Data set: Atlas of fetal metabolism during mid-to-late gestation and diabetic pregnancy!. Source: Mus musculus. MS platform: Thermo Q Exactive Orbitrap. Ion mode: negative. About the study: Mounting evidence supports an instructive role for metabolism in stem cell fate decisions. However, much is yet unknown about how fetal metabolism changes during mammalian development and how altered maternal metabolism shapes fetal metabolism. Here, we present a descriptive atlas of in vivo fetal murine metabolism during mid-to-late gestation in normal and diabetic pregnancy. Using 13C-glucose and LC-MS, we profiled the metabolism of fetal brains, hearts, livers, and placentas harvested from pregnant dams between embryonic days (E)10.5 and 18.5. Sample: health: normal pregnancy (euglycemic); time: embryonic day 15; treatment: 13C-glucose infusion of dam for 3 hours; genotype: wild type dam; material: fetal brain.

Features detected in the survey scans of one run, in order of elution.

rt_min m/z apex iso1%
2.71 250.1436 1.3e4 -
2.77 183.0297 7.5e4 -
2.77 121.0175 6.4e4 -
2.77 377.1403 3.5e4 -
2.77 182.9434 3.3e4 -
2.77 184.9512 3.2e4 -
2.77 192.0319 3.0e4 -
2.77 178.0248 2.5e4 -
2.77 272.0176 2.2e4 -
2.77 204.9119 1.9e4 -
2.77 355.0962 1.7e4 -
2.77 209.0892 1.3e4 -
2.77 137.9849 1.3e4 -
2.82 217.1179 1.3e5 -
2.82 177.0212 1.1e5 -
2.82 206.0451 1.0e5 -
2.82 188.0549 6.8e4 -
2.82 113.0339 6.2e4 -
2.82 151.0054 6.0e4 -
2.82 228.0498 4.8e4 -
2.82 187.1071 4.4e4 -
2.82 184.8926 2.9e4 -
2.82 343.0619 2.3e4 -
2.82 167.0522 2.2e4 -
2.82 174.9531 1.8e4 -
2.82 228.9304 1.7e4 -
2.82 262.1437 1.7e4 -
2.82 199.0167 1.6e4 -
2.82 266.0093 1.6e4 -
2.87 140.9764 2.6e4 -
2.87 182.9760 2.2e4 -
2.87 248.1126 1.8e4 -
2.87 175.0597 1.6e4 -
2.92 218.9994 5.6e4 -
2.92 182.9472 3.4e4 -
2.92 119.0698 2.4e4 -
2.92 162.0214 1.7e4 -
2.92 314.1345 1.7e4 -
2.92 201.0865 1.3e4 -
2.98 217.0023 1.6e5 -
2.98 133.9901 4.3e4 -
2.98 186.1485 2.9e4 -
2.98 397.1709 2.8e4 -
2.98 215.1023 2.7e4 -
2.98 89.0502 2.5e4 -
2.98 111.0068 2.5e4 -
2.98 282.2507 1.3e4 -
3.03 290.0618 4.7e4 -
3.03 255.0876 4.5e4 -
3.03 243.1337 4.1e4 -
3.03 197.9618 4.0e4 -
3.03 138.0179 3.9e4 -
3.03 160.0962 3.8e4 -
3.03 704.3901 3.5e4 45
3.03 292.1390 3.2e4 -
3.03 263.0428 3.1e4 -
3.03 281.0882 2.3e4 -
3.03 136.9975 2.2e4 -
3.03 460.1917 2.1e4 -
3.03 255.0965 1.5e4 -
3.03 199.9590 1.5e4 -
3.08 446.1759 1.4e5 26
3.08 227.0659 1.2e5 18
3.08 254.0789 6.6e4 -
3.08 182.8953 6.0e4 -
3.08 158.0443 5.0e4 -
3.08 182.9791 4.3e4 -
3.08 309.1112 2.9e4 -
3.08 230.1382 2.8e4 -
3.08 218.1210 2.7e4 -
3.08 218.0798 2.4e4 -
3.08 86.0231 2.0e4 -
3.08 136.9897 1.6e4 -
3.08 310.1143 1.4e4 -
3.08 129.9986 1.3e4 -
3.08 325.1061 1.3e4 -
3.14 163.0699 1.4e5 -
3.14 182.9557 1.0e5 -
3.14 218.1364 7.5e4 -
3.14 194.9044 5.8e4 -
3.14 436.1123 2.8e4 -
3.14 149.0452 2.6e4 -
3.14 256.0761 2.6e4 -
3.14 219.0997 2.5e4 -
3.14 218.0879 2.4e4 -
3.14 138.9858 1.8e4 -
3.14 166.0602 1.8e4 -
3.14 188.1551 1.4e4 -
3.14 320.8939 1.3e4 -
3.14 152.0449 1.3e4 -
3.14 294.1454 1.3e4 -
3.19 146.0805 4.7e4 -
3.19 456.2331 4.6e4 -
3.19 182.0445 3.7e4 -
3.19 166.0801 2.3e4 -
3.19 222.0758 2.2e4 -
3.19 184.9681 2.1e4 -
3.19 241.0875 1.9e4 -
3.19 171.0759 1.6e4 -
3.19 245.0290 1.4e4 -
3.24 218.1131 5.8e4 -
3.24 162.0665 3.9e4 -
3.24 218.1899 3.9e4 -
3.24 252.0863 3.3e4 -
3.24 184.8946 2.4e4 -
3.24 261.0426 2.1e4 -
3.24 224.0815 2.1e4 -
3.24 218.1237 1.6e4 -
3.24 136.0058 1.6e4 -
3.24 134.9714 1.3e4 -
3.30 322.0755 1.1e5 12
3.30 182.9371 1.1e5 -
3.30 400.0524 9.6e4 -
3.30 182.8973 8.6e4 -
3.30 163.0166 8.3e4 -
3.30 202.0706 6.4e4 -
3.30 259.0130 6.0e4 -
3.30 208.0271 4.6e4 -
3.30 179.0334 3.5e4 -
3.30 215.0661 3.4e4 -
3.30 321.0791 3.1e4 -
3.30 132.0108 3.1e4 -
3.30 459.1938 2.9e4 -
3.30 164.0733 2.1e4 -
3.30 110.9874 2.0e4 -
3.30 100.0388 1.8e4 -
3.30 111.0144 1.7e4 -
3.30 232.9235 1.7e4 -
3.30 154.0129 1.6e4 -
3.30 139.0132 1.6e4 -
3.30 94.9545 1.4e4 -
3.30 485.1980 1.3e4 -
3.30 278.0399 1.3e4 -
3.35 392.0669 1.7e5 15
3.35 103.9973 9.9e4 -
3.35 90.0172 9.2e4 -
3.35 429.1890 8.5e4 19
3.35 182.9870 8.3e4 -
3.35 212.0007 6.7e4 -
3.35 88.0105 3.7e4 -
3.35 151.0109 3.1e4 -
3.35 445.1978 3.1e4 -
3.35 184.9528 2.7e4 -
3.35 399.0561 2.4e4 -
3.35 218.1162 2.3e4 -
3.35 80.0102 1.6e4 -
3.35 218.0846 1.6e4 -
3.35 322.1062 1.5e4 -
3.35 382.1806 1.4e4 -
3.35 411.0876 1.4e4 -
3.35 236.0034 1.4e4 -
3.40 240.0840 2.3e5 -
3.40 262.0660 5.3e4 -
3.40 276.9304 4.6e4 -
3.40 298.9121 4.2e4 -
3.40 266.0881 3.2e4 -
3.40 220.9347 3.2e4 -
3.40 451.1710 2.8e4 -
3.40 256.0579 2.8e4 -
3.40 257.0766 2.8e4 -
3.40 111.0313 2.1e4 -
3.40 207.0861 2.0e4 -
3.40 244.0985 1.8e4 -
3.40 111.0494 1.7e4 -
3.45 144.0285 1.0e5 14
3.45 182.9545 9.7e4 -
3.45 258.9197 5.3e4 -
3.45 218.1866 4.7e4 -
3.45 180.0322 4.5e4 -
3.45 180.0399 4.0e4 -
3.45 409.1812 3.5e4 -
3.45 363.1392 2.7e4 -
3.45 197.9563 2.1e4 -
3.45 221.0287 1.6e4 -
3.45 401.0539 1.5e4 -
3.51 182.9901 1.1e5 -
3.51 73.0279 9.5e4 -
3.51 198.9527 7.5e4 -
3.51 218.1381 7.2e4 -
3.51 256.0925 3.6e4 -
3.51 214.0343 2.1e4 -
3.51 165.0543 1.4e4 -
3.51 257.9235 1.4e4 -
3.56 88.0388 7.2e4 -
3.56 99.0068 2.5e4 -
3.56 169.0855 1.4e4 -
3.56 132.9655 1.3e4 -
3.61 164.0007 1.7e5 -
3.61 408.1128 1.4e5 17
3.61 166.0393 6.9e4 -
3.61 210.9846 6.1e4 -
3.61 181.0255 5.7e4 -
3.61 166.0088 4.8e4 -
3.61 400.0898 4.6e4 -
3.61 218.1109 4.5e4 -
3.61 166.0227 4.2e4 -
3.61 167.0154 3.8e4 -
3.61 133.0593 3.5e4 -
3.61 430.0944 2.4e4 -
3.61 489.1002 2.4e4 -
3.61 110.9741 2.1e4 -
3.61 344.1449 1.7e4 -
3.61 378.0092 1.6e4 -
3.61 416.0986 1.6e4 -
3.61 226.9524 1.5e4 -
3.61 328.1056 1.3e4 -
3.67 71.0122 1.2e5 -
3.67 79.9554 8.5e4 -
3.67 377.1039 4.9e4 -
3.67 182.9735 3.3e4 -
3.67 370.9533 3.2e4 -
3.67 243.0795 2.3e4 -
3.67 362.9677 2.2e4 -
3.67 203.0911 2.1e4 -
3.67 407.1089 1.9e4 -
3.67 250.9771 1.8e4 -
3.67 215.1274 1.7e4 -
3.67 371.0364 1.4e4 -
3.67 174.0544 1.4e4 -
3.67 161.0804 1.3e4 -
3.72 193.0806 1.9e5 -
3.72 182.9339 1.1e5 -
3.72 142.0492 9.1e4 -
3.72 187.9983 9.0e4 -
3.72 218.0651 7.1e4 -
3.72 170.0189 3.9e4 -
3.72 72.9915 3.7e4 -
3.72 227.9909 2.5e4 -
3.72 306.0251 2.2e4 -
3.72 203.1023 1.9e4 -
3.72 355.0236 1.8e4 -
3.72 461.9653 1.6e4 -
3.72 443.9547 1.4e4 -
3.77 339.9814 1.3e5 11
3.77 104.0417 8.3e4 -
3.77 165.9943 7.1e4 -
3.77 105.0451 6.8e4 -
3.77 166.0411 5.8e4 -
3.77 166.0094 5.3e4 -
3.77 100.0023 5.0e4 -
3.77 184.9336 3.7e4 -
3.77 166.0305 3.6e4 -
3.77 184.9888 3.5e4 -
3.77 147.0645 2.8e4 -
3.77 166.0452 2.5e4 -
3.77 340.0324 2.2e4 -
3.77 386.0384 2.0e4 -
3.77 301.0709 1.9e4 -
3.77 190.0164 1.6e4 -
3.77 177.0906 1.3e4 -
3.77 275.9338 1.3e4 -
3.82 183.0274 9.1e4 -
3.82 184.9664 6.2e4 -
3.82 166.0729 5.4e4 -
3.82 379.1703 2.7e4 -
3.82 258.0607 2.2e4 -
3.82 417.9585 2.1e4 -
3.82 88.0024 1.5e4 -
3.82 104.9984 1.4e4 -
3.82 103.0499 1.4e4 -
3.87 88.9998 1.3e5 -
3.87 192.0772 5.7e4 -
3.87 183.0411 4.5e4 -
3.87 165.9592 4.1e4 -
3.87 216.0862 3.9e4 -
3.87 74.0229 3.0e4 -
3.87 206.0113 2.0e4 -
3.87 169.0265 1.8e4 -
3.87 95.0035 1.8e4 -
3.87 166.0069 1.7e4 -
3.93 178.0162 1.9e5 -
3.93 165.9921 6.2e4 -
3.93 199.0369 4.6e4 -
3.93 164.0563 3.9e4 -
3.93 182.9961 3.6e4 -
3.93 103.0269 2.1e4 -
3.93 251.0774 1.6e4 -
3.98 462.1707 1.3e5 25
3.98 147.0434 1.2e5 -
3.98 338.0353 7.9e4 -
3.98 415.1022 4.8e4 -
3.98 150.0213 4.2e4 -
3.98 327.0220 3.9e4 -
3.98 220.1455 2.7e4 -
3.98 248.0526 2.6e4 -
3.98 258.0776 2.4e4 -
3.98 165.0674 2.3e4 -
3.98 327.0834 2.0e4 -
3.98 208.0599 1.9e4 -
3.98 298.1045 1.9e4 -
3.98 200.0017 1.8e4 -
3.98 250.0741 1.7e4 -
4.03 90.0351 1.9e5 -
4.03 192.0639 1.3e5 -
4.03 296.0985 9.1e4 -
4.03 434.1394 8.4e4 25
4.03 227.0308 6.1e4 -
4.03 182.8985 6.1e4 -
4.03 440.0955 5.9e4 -
4.03 111.0307 5.8e4 -
4.03 328.0441 5.2e4 -
4.03 437.1494 5.0e4 -
4.03 340.0815 3.5e4 -
4.03 210.0790 2.8e4 -
4.03 163.0383 2.4e4 -
4.03 330.1288 1.8e4 -
4.03 164.0336 1.6e4 -
4.08 188.0503 1.6e5 -
4.08 454.1478 1.2e5 20
4.08 425.1181 1.1e5 25
4.08 350.1074 7.9e4 -
4.08 161.0632 7.1e4 -
4.08 115.0188 7.0e4 -
4.08 164.0465 6.3e4 -
4.08 414.0986 6.1e4 -
4.08 327.0429 5.7e4 -
4.08 286.0667 5.5e4 -
4.08 425.0111 5.4e4 -
4.08 437.0652 5.2e4 -
4.08 93.0370 4.9e4 -
4.08 201.0560 4.7e4 -
4.08 110.9872 4.6e4 -
4.08 217.0510 4.1e4 -
4.08 253.0851 3.9e4 -
4.08 394.0903 3.3e4 -
4.08 118.0289 3.1e4 -
4.08 110.0343 2.6e4 -
4.08 234.0969 2.4e4 -
4.08 246.9603 2.4e4 -
4.08 164.9534 2.2e4 -
4.08 187.0119 1.9e4 -
4.14 404.1290 2.3e5 24
4.14 265.0429 1.9e5 17
4.14 288.9846 1.7e5 -
4.14 182.9345 1.3e5 -
4.14 341.0777 1.1e5 35
4.14 270.9741 8.4e4 -
4.14 333.0922 7.7e4 -
4.14 93.0337 7.6e4 -
4.14 305.0350 6.1e4 -
4.14 344.0878 5.9e4 -
4.14 246.0710 4.9e4 -
4.14 233.0824 4.6e4 -
4.14 336.1024 3.9e4 -
4.14 476.1292 3.8e4 -
4.14 411.1067 3.5e4 -
4.14 133.0296 3.1e4 -
4.14 236.0924 3.0e4 -
4.14 309.0327 2.8e4 -
4.14 281.0168 2.8e4 -
4.14 280.0409 2.5e4 -
4.14 96.9832 2.2e4 -
4.14 482.1943 2.1e4 -
4.14 244.1177 2.1e4 -
4.14 366.9613 1.8e4 -
4.19 90.0353 1.8e5 -
4.19 217.0338 1.3e5 -
4.19 223.0378 1.0e5 -
4.19 487.1292 1.0e5 29
4.19 92.0384 8.5e4 -
4.19 291.9948 5.8e4 -
4.19 111.0143 4.3e4 -
4.19 495.1148 2.7e4 -
4.25 245.0765 2.1e5 12
4.25 239.0386 4.2e4 -
4.25 145.0124 4.2e4 -
4.25 111.0491 4.1e4 -
4.25 287.9884 4.1e4 -
4.25 112.0153 3.4e4 -
4.25 99.0070 3.3e4 -
4.25 393.1234 2.9e4 -
4.25 273.9842 2.8e4 -
4.25 211.0070 2.8e4 -
4.25 361.1488 2.5e4 -
4.25 249.1483 2.1e4 -
4.25 157.0601 2.1e4 -
4.25 381.0043 2.0e4 -
4.30 92.0554 2.4e5 -
4.30 92.0090 2.1e5 -
4.30 92.0360 2.1e5 -
4.30 279.0376 1.7e5 -
4.30 92.0445 1.2e5 -
4.30 413.1661 1.2e5 22
4.30 435.0876 8.9e4 21
4.30 481.1915 8.2e4 -
4.30 281.0345 6.6e4 -
4.30 245.0677 5.6e4 -
4.30 184.9663 5.2e4 -
4.30 324.0732 3.0e4 -
4.30 110.0231 3.0e4 -
4.30 148.0509 2.2e4 -
4.30 168.0567 2.1e4 -
4.30 211.1073 1.7e4 -
4.35 89.0443 2.0e5 -
4.35 89.0460 1.8e5 -
4.35 379.0988 1.5e5 20
4.35 157.0114 1.3e5 -
4.35 226.0819 9.6e4 -
4.35 92.0204 9.0e4 -
4.35 346.1172 6.8e4 -
